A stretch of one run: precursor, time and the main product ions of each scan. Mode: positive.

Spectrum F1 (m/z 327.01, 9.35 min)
98.984 100
174.992 16
133.101 3
81.070 3
107.086 3
119.086 3
105.070 2
217.122 2
145.101 2
95.086 2
251.000 2
157.101 2
309.149 2

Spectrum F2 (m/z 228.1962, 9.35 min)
95.086 100
175.148 82
109.101 64
81.070 41
83.086 38
193.159 34
97.101 29
133.101 24
119.086 19
228.196 17
151.148 13
93.070 12
147.117 12
111.081 11
211.170 10
149.133 9
137.096 9
123.117 9
97.065 9
107.086 9
105.070 6
135.117 6

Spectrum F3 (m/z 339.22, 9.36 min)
81.070 100
95.086 97
109.101 96
159.117 92
119.086 88
201.128 87
145.102 87
131.086 85
105.070 82
261.150 82
133.101 81
229.123 77
187.112 77
93.070 76
161.096 75
173.097 74
107.086 73
109.065 71
147.117 65
307.154 64
91.054 64
121.101 64

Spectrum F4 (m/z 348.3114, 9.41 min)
348.314 100
118.086 45
162.113 16
88.076 9
144.102 6
85.101 4
330.301 4
100.076 3
102.091 3
222.150 2
116.107 2
331.191 1
146.118 1
313.180 1
106.086 1
135.081 1
331.154 1

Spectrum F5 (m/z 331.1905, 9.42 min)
331.190 100
313.180 54
98.984 52
271.170 33
119.086 31
285.185 30
183.117 28
157.102 27
133.102 26
107.086 26
299.164 26
171.117 24
145.102 24
229.122 24
105.070 23
211.113 23
197.133 23
239.144 23
169.102 23
281.154 22
253.159 21
95.086 21

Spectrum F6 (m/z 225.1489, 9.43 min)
165.128 100
151.112 15
147.117 10
133.101 9
95.049 8
225.150 8
193.123 7
81.070 6
81.034 6
100.112 6
109.101 6
119.086 5
105.070 5
165.091 5
95.086 5
107.086 5
109.065 4
91.054 3
123.117 3
93.070 3
149.133 3
123.081 3

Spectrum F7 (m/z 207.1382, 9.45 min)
149.096 100
107.086 56
85.065 49
147.117 27
207.138 24
95.049 18
121.101 14
131.086 14
189.128 13
119.086 11
105.070 11
111.081 9
133.101 9
93.070 8
161.133 6
91.054 6
109.065 6
147.081 6
123.080 5
165.128 5
137.096 5
95.086 5

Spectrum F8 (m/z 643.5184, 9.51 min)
518.494 100
500.484 95
262.253 66
280.264 36
81.070 18
95.086 16
91.054 12
119.086 12
79.054 11
93.070 10
83.086 9
133.101 9
109.101 8
97.101 8
94.065 7
105.070 7
121.101 5
107.086 5
126.032 4
123.117 4
83.049 4
111.117 4

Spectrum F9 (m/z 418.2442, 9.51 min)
201.112 100
129.055 51
111.044 41
147.065 32
401.218 29
183.102 25
101.060 20
329.160 12
255.159 6
83.049 4
311.149 3

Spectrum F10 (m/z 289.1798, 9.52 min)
231.138 100
175.076 96
151.076 64
289.182 56
137.096 30
197.133 23
171.117 22
211.148 20
271.171 17
159.117 14
229.159 13
229.123 13
205.123 12
161.096 12
169.101 12
145.101 12
257.119 11
257.155 10
187.112 10
133.101 10
119.086 9
189.128 9

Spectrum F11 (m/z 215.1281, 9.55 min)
111.044 100
215.128 70
143.070 34
115.076 31
129.055 21
83.049 16
161.081 13
97.065 9
101.060 3

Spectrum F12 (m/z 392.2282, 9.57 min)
215.128 100
111.044 19
143.070 13
115.075 6
129.055 3
161.081 3
83.049 2

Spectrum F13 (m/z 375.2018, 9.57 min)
215.128 100
111.044 30
143.070 15
115.075 9
129.055 8
161.081 7
83.049 4
97.065 3

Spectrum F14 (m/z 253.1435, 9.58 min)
179.107 100
137.060 44
221.118 28
193.123 12
253.143 11
175.112 6
133.101 6
95.049 5
95.086 5
165.055 5
161.096 4
203.107 4
221.145 4
119.086 4
165.091 4
125.060 3
109.101 3
239.128 3
203.180 3
121.101 3
105.070 3
107.086 3

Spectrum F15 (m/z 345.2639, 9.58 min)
277.216 100
121.101 63
139.112 59
309.242 52
113.096 39
95.086 38
295.227 37
81.070 34
217.144 32
85.101 29
93.070 26
165.128 25
183.138 24
147.117 23
149.096 23
99.081 22
107.086 19
155.107 18
79.054 13
167.107 12
131.086 12
97.101 12

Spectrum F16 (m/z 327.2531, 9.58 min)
277.216 100
121.101 80
139.112 75
309.243 44
113.096 42
295.227 42
95.086 37
217.144 36
85.101 35
81.070 35
183.138 33
93.070 28
149.096 24
155.107 24
107.086 21
167.107 15
99.081 15
131.086 14
141.128 13
97.101 13
147.117 13
97.065 13

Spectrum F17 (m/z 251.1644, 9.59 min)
219.138 100
173.133 48
191.143 16
145.101 12
149.024 12
131.086 9
251.165 5
163.076 3
119.086 3
105.070 3
107.086 3
133.101 3
105.034 3
159.117 3
177.091 2
147.117 2
177.074 2
135.081 2
177.127 2
191.107 2

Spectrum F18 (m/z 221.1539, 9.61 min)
221.154 100
161.133 28
147.117 13
133.101 11
119.086 8
189.091 8
189.128 7
105.070 6
151.076 6
161.097 5
145.101 4
147.081 4
165.091 4
203.143 3
175.148 3
107.086 3
179.143 3
121.101 3
95.086 3
185.133 3
81.070 3
109.101 2

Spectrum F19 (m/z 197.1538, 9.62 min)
197.154 100
95.086 21
123.081 19
127.075 17
81.070 14
179.107 12
109.101 11
109.065 10
119.086 9
137.060 9
137.096 9
151.148 8
179.026 7
107.086 7
135.117 7
123.117 7
141.091 5
133.101 5
97.101 5
105.070 5
93.070 4
169.101 4

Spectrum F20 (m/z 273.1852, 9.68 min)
145.101 100
273.185 77
199.148 68
241.159 46
157.101 41
223.149 27
241.199 26
115.076 25
213.205 25
159.117 24
213.164 22
171.117 21
197.133 19
81.070 16
131.086 15
143.086 15
119.086 12
105.070 11
199.112 11
181.101 10
213.129 9
133.101 8

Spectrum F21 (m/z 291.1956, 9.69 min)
145.101 100
241.159 95
259.169 79
273.185 71
213.164 68
157.101 47
199.148 42
291.197 40
171.117 38
159.117 37
121.101 33
81.070 33
223.148 32
231.175 31
115.075 29
119.086 28
107.086 26
133.101 25
97.065 24
163.112 21
197.133 20
199.112 20

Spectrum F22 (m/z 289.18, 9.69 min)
159.117 100
289.180 99
187.148 68
215.144 66
197.133 66
271.170 58
211.148 56
95.086 52
107.085 51
145.101 48
229.159 46
121.101 44
157.101 44
119.086 43
169.101 42
229.123 42
167.071 40
257.154 40
173.096 36
257.118 36
81.070 35
105.070 33

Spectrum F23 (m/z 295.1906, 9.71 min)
137.060 100
281.175 67
245.154 64
263.165 61
263.070 59
189.091 52
161.096 43
277.181 40
217.159 38
235.170 32
119.086 31
133.101 31
121.101 30
175.112 29
107.086 28
95.086 27
81.070 26
93.070 24
145.102 23
203.106 23
147.117 22
203.143 22

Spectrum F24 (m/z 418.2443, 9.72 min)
401.217 100
201.112 85
111.044 40
129.055 26
101.060 14
183.102 10
273.170 10
147.065 9
255.159 8
83.049 6
165.091 3
137.096 3

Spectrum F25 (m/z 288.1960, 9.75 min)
200.144 100
218.154 55
125.096 23
172.112 15
146.096 12
288.197 10
162.128 10
232.170 9
164.107 5
106.065 4
144.081 3
94.065 3

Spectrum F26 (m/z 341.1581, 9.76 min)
341.159 100
121.065 15
95.086 14
81.070 12
121.101 11
93.070 11
157.102 10
107.086 10
323.164 10
323.200 10
145.101 9
119.085 9
105.070 9
109.101 9
159.117 8
133.101 8
281.152 8
149.096 8
171.117 8
137.060 8
109.065 7
159.080 7

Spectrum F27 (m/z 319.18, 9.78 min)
301.216 100
129.018 92
287.164 88
121.101 80
119.086 80
107.086 74
95.086 74
157.102 70
301.179 67
145.101 67
133.101 66
109.101 65
93.070 62
259.170 61
81.070 60
131.086 59
185.133 59
227.144 57
171.117 57
245.154 55
147.117 53
269.153 50

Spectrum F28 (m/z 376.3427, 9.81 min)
376.343 100
102.091 14
134.118 10
88.076 3
75.044 2
318.301 1
332.316 1
132.102 1
85.101 1
116.107 1
146.117 1
241.143 1
113.060 1
300.289 1

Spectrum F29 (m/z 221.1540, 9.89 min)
221.154 100
161.133 29
119.086 29
161.096 24
147.117 23
133.101 23
165.091 19
105.070 19
203.144 19
203.107 18
177.128 18
193.159 17
175.148 17
189.091 17
147.081 16
95.086 14
107.086 13
137.096 12
93.070 12
109.101 10
91.054 10
81.070 10

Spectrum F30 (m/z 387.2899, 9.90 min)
181.086 100
95.086 96
109.101 93
107.086 91
93.070 90
145.102 89
81.070 88
369.206 87
119.086 84
121.101 84
355.191 80
133.101 79
369.280 75
121.065 74
173.097 72
309.185 69
105.070 67
327.196 63
387.292 63
135.080 60
111.044 57
157.101 57

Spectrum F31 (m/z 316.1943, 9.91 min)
215.110 100
169.105 99
232.137 54
186.131 30
270.189 14
135.117 10
127.058 8
149.060 8
150.063 8
253.143 7
102.091 7
157.105 6
106.086 5
88.077 5
113.042 5
316.196 5
298.310 4
93.070 4
187.115 4
181.122 3
107.086 3
95.086 3

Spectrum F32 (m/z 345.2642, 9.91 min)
277.216 100
309.242 57
95.086 55
121.101 48
113.096 44
81.070 34
93.070 30
139.112 27
147.117 27
107.086 26
165.128 24
85.101 22
119.086 21
133.101 21
149.096 21
109.101 19
99.081 18
157.122 17
105.070 17
145.101 16
79.055 15
131.086 15

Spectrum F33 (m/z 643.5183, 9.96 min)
518.494 100
500.483 100
262.253 75
280.264 35
95.086 16
81.070 16
79.055 12
91.054 10
119.086 9
83.086 9
97.101 9
94.065 8
105.070 8
93.070 7
109.101 7
133.101 7
126.032 6
121.101 5
256.264 5
96.081 4
107.086 4
625.504 4

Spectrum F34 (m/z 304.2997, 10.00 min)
304.300 100
91.054 46
212.237 27

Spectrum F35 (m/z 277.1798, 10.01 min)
137.060 100
165.055 26
147.044 21
221.118 12
111.044 12
81.070 12
231.175 8
109.065 7
161.096 7
203.107 6
203.180 6
277.183 6
147.117 6
175.112 5
189.074 4
133.101 4
249.185 4
135.117 4
95.086 4
149.096 4
121.101 4
107.086 3

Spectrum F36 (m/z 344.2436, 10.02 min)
277.180 100
137.060 59
295.190 45
249.185 14
231.175 13
111.044 9
203.180 8
309.206 6
161.096 4
81.070 4
147.117 4
175.112 4
135.117 4
149.096 3
213.164 3
221.191 3
179.107 2
241.159 2
121.101 2
125.060 2
95.086 2
163.112 2

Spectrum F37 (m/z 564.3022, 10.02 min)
201.112 100
111.044 23
387.202 23
143.070 9
129.055 8
115.075 8
161.081 5
169.086 5
83.049 4
227.128 3
97.065 2

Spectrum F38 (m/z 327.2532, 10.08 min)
113.096 100
277.216 85
85.101 77
121.101 57
95.086 54
139.112 44
309.243 37
81.070 32
165.128 31
183.138 28
149.096 27
93.070 27
295.227 23
147.117 21
107.086 21
155.107 19
167.107 16
79.055 15
131.086 14
105.070 13
259.206 13
217.144 13

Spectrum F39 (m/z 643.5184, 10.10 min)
500.483 100
518.494 98
262.253 72
280.264 37
95.086 17
81.070 16
79.055 12
91.054 9
119.086 9
97.101 8
83.086 8
94.065 8
93.070 8
109.101 8
133.102 7
105.070 6
126.032 5
121.101 5
256.264 4
96.081 4
107.086 4
334.312 4

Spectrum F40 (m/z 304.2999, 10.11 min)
304.300 100
91.054 32
212.238 19

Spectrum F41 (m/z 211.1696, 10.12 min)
211.170 100
95.086 73
109.101 65
127.076 52
123.081 38
165.164 35
81.070 33
109.065 31
123.117 29
83.086 20
137.096 20
97.101 17
141.091 15
169.101 15
85.101 12
95.049 11
85.065 10
119.086 10
105.070 10
113.060 10
133.101 9
155.107 8

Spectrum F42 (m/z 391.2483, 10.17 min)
149.023 100
109.101 78
95.086 63
285.184 63
107.086 60
81.070 58
121.101 55
133.101 50
391.247 48
93.070 47
197.133 47
157.101 46
159.117 45
119.086 45
145.101 44
105.070 43
143.086 37
169.102 37
183.118 35
131.086 35
213.129 33
185.133 32

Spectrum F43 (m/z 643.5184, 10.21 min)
518.494 100
500.483 99
262.253 76
280.264 36
95.086 16
81.070 15
79.055 11
91.054 10
83.086 9
119.086 9
94.065 8
109.101 8
97.101 8
133.101 6
93.070 6
105.070 6
126.032 5
256.264 5
245.226 4
96.081 4
121.101 4
334.311 3

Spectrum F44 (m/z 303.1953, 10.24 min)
137.060 100
303.196 94
81.070 41
285.185 40
95.086 35
107.086 31
97.065 28
133.101 28
145.101 28
161.133 27
109.101 26
119.086 25
93.070 24
173.133 24
171.117 24
159.117 24
121.101 24
135.081 23
131.086 22
157.101 21
271.169 21
147.117 21

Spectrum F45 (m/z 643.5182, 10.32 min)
518.494 100
500.483 99
262.253 73
280.264 34
81.070 14
95.086 14
79.055 11
91.054 10
119.086 10
83.086 8
97.101 8
94.065 8
109.101 7
133.101 7
93.070 6
105.070 6
126.032 5
256.264 4
121.101 4
625.506 4
96.081 4
245.226 4

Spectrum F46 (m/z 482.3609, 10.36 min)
104.107 100
482.361 19
184.074 14
86.097 10
125.000 6

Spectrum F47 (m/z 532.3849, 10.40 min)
89.060 100
133.086 77
277.216 48
121.065 41
403.233 35
165.091 33
233.190 33
515.358 33
177.113 24
147.081 17
209.117 16
321.242 11
87.044 10
301.180 6
111.044 6
315.180 6
532.385 5
149.097 5
221.138 5
93.070 5
191.107 4
131.070 4

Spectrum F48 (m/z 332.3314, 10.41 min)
332.331 100
91.054 49
240.269 29

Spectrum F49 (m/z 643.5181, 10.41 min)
500.483 100
518.494 98
262.253 78
280.264 37
95.086 15
81.070 14
79.054 10
91.054 10
94.065 9
119.086 9
83.086 9
97.101 8
109.101 8
133.101 7
93.070 6
126.032 6
105.070 6
256.264 5
96.081 5
121.101 4
245.227 4
107.086 4

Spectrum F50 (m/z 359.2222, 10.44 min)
109.101 100
105.070 90
243.138 83
299.200 76
145.101 72
81.070 68
119.086 59
157.101 56
359.219 56
95.086 55
133.101 49
91.054 46
107.086 44
131.086 44
143.086 44
197.133 41
177.091 40
93.070 39
121.101 36
257.154 36
159.117 33
171.117 32

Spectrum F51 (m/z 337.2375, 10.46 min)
137.060 100
305.211 57
323.222 17
111.044 13
259.206 12
277.216 11
81.070 11
95.086 8
231.211 7
161.096 6
147.117 6
175.112 6
241.195 6
125.060 5
161.133 5
109.101 5
149.133 5
109.065 4
121.101 4
107.086 4
163.112 4
179.107 4

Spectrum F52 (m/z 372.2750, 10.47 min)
305.211 100
137.060 61
323.222 31
277.216 11
259.206 10
111.044 9
81.070 7
95.086 6
231.211 6
241.195 5
161.133 4
147.117 4
109.101 4
161.096 4
149.133 4
175.112 4
125.060 4
97.101 4
175.148 3
283.263 3
337.238 3
179.107 3

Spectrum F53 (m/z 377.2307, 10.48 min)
377.231 100
359.203 10
95.086 8
109.101 8
81.070 7
133.101 7
119.086 7
121.101 6
93.070 6
107.086 6
145.101 6
105.070 6
157.101 5
317.155 5
359.164 5
185.964 5
187.961 5
159.117 4
131.086 4
147.117 4
91.054 4
171.117 4

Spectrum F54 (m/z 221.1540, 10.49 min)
221.154 100
193.159 37
165.091 30
153.091 25
203.143 12
107.086 11
179.143 8
119.086 8
147.081 6
95.086 5
185.133 5
109.101 5
161.133 5
137.096 5
163.112 4
135.080 4
133.101 4
123.081 4
147.117 4
105.070 3
93.070 3
135.117 3

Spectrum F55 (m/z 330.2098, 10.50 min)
169.105 100
229.126 42
270.189 28
246.153 20
186.131 15
135.117 11
127.058 10
102.092 8
330.209 5
93.070 4
215.110 4
298.185 3
107.086 3
263.201 3
157.105 3
113.042 3
197.100 3
95.086 3
81.070 2
142.086 2

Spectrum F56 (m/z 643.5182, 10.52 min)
500.483 100
518.494 97
262.253 89
280.263 38
81.070 17
95.086 16
79.054 13
119.086 11
94.065 10
83.086 10
91.054 9
97.101 9
93.070 8
126.032 8
109.101 7
133.101 7
105.070 6
96.081 6
256.264 5
121.101 4
117.055 4
625.508 4

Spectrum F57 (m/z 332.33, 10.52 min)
332.331 100
91.054 35
240.269 23
95.086 1

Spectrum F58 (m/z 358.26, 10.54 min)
144.066 100
176.092 61
116.071 56
84.045 33
158.081 29
98.060 25
277.180 10
159.065 7
95.086 6
109.101 4
358.255 4
298.239 4
326.235 3
317.192 3
81.070 3
281.189 2
85.101 2
183.175 2
203.143 2

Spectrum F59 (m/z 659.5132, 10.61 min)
262.253 100
500.483 79
518.494 75
280.264 30
534.489 22
516.478 17
81.070 17
95.086 15
79.055 11
94.065 11
119.086 11
83.086 9
133.101 9
91.054 8
93.070 8
109.101 7
227.201 7
97.101 7
105.070 6
96.081 6
107.086 5
228.205 5

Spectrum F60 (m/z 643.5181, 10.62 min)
500.483 100
518.494 99
262.253 95
280.264 36
81.070 16
95.086 16
94.065 13
79.054 12
119.086 10
91.054 10
83.086 9
109.101 8
97.101 8
126.032 8
93.070 8
133.101 7
105.070 7
96.081 6
256.264 5
625.508 5
121.101 4
245.227 4

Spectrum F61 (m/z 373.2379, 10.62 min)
281.190 100
373.239 93
253.195 87
197.133 73
183.117 41
313.217 41
225.128 39
159.117 33
211.148 30
169.101 29
155.086 28
341.212 27
105.070 26
239.144 25
157.102 25
95.086 25
107.086 24
171.117 23
119.086 23
145.101 19
81.070 19
185.133 19

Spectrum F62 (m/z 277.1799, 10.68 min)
137.060 100
121.101 28
81.070 28
95.086 26
133.101 25
119.086 25
277.181 25
245.154 23
147.117 22
217.159 21
105.070 20
109.101 20
93.070 19
135.117 18
161.096 18
157.101 18
185.133 17
107.086 16
111.044 16
203.143 16
171.117 15
175.112 14

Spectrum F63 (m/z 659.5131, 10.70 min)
262.253 100
500.483 90
518.494 89
280.263 33
534.489 20
81.070 18
516.479 17
95.086 15
79.055 12
94.065 11
83.086 10
119.086 10
91.054 9
97.101 9
93.070 8
109.101 8
133.101 7
105.070 6
96.081 5
598.461 5
245.227 5
121.101 5

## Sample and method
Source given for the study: environmental samples
Mass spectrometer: Q Exactive
Material: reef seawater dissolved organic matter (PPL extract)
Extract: solid-phase extraction (PPL)
Setting: coral reef, Moorea
Title: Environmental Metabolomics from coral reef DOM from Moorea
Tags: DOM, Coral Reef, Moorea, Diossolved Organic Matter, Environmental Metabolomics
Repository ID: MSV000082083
